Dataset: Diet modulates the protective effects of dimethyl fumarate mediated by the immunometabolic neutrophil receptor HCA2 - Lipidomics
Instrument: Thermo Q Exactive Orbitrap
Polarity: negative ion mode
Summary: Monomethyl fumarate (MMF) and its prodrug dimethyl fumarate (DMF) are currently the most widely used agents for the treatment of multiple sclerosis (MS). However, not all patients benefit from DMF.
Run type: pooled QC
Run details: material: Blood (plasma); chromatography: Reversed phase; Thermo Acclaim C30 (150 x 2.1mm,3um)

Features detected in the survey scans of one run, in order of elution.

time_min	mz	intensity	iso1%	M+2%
4.19	1180.255	3.6e4	32	-
4.22	441.205	8.3e4	24	-
4.22	620.396	4.4e4	34	-
4.22	842.103	4.0e4	47	-
4.22	815.083	3.6e4	-	-
4.24	655.164	1.1e5	58	41
4.24	754.080	6.6e4	-	-
4.24	645.135	4.8e4	50	81
4.24	313.080	4.7e4	-	-
4.29	583.260	4.6e5	37	8
4.29	396.220	2.3e5	26	-
4.29	605.243	1.5e5	35	-
4.29	859.544	9.7e4	58	17
4.29	589.452	9.6e4	39	-
4.29	627.225	8.1e4	38	-
4.29	649.207	6.2e4	33	-
4.29	552.371	3.7e4	28	-
4.29	875.537	3.7e4	53	-
4.32	329.251	5.8e4	-	-
4.32	445.335	5.0e4	32	-
4.32	457.086	4.9e4	30	-
4.32	873.523	4.1e4	53	-
4.35	522.326	1.4e5	25	-
4.37	494.365	2.9e5	29	4
4.37	554.387	2.5e5	28	5
4.37	481.302	2.1e5	30	5
4.37	650.371	1.5e5	33	5
4.37	718.359	1.1e5	34	-
4.37	724.489	1.0e5	44	13
4.37	786.347	7.4e4	36	-
4.37	297.282	6.3e4	26	-
4.37	922.322	5.2e4	42	-
4.37	491.326	4.0e4	26	-
4.40	464.318	3.3e5	24	-
4.40	463.292	2.0e5	27	-
4.40	467.377	9.4e4	31	-
4.40	981.138	8.2e4	59	39
4.40	998.128	6.3e4	56	34
4.40	971.109	3.7e4	61	82
4.40	489.360	3.6e4	30	-
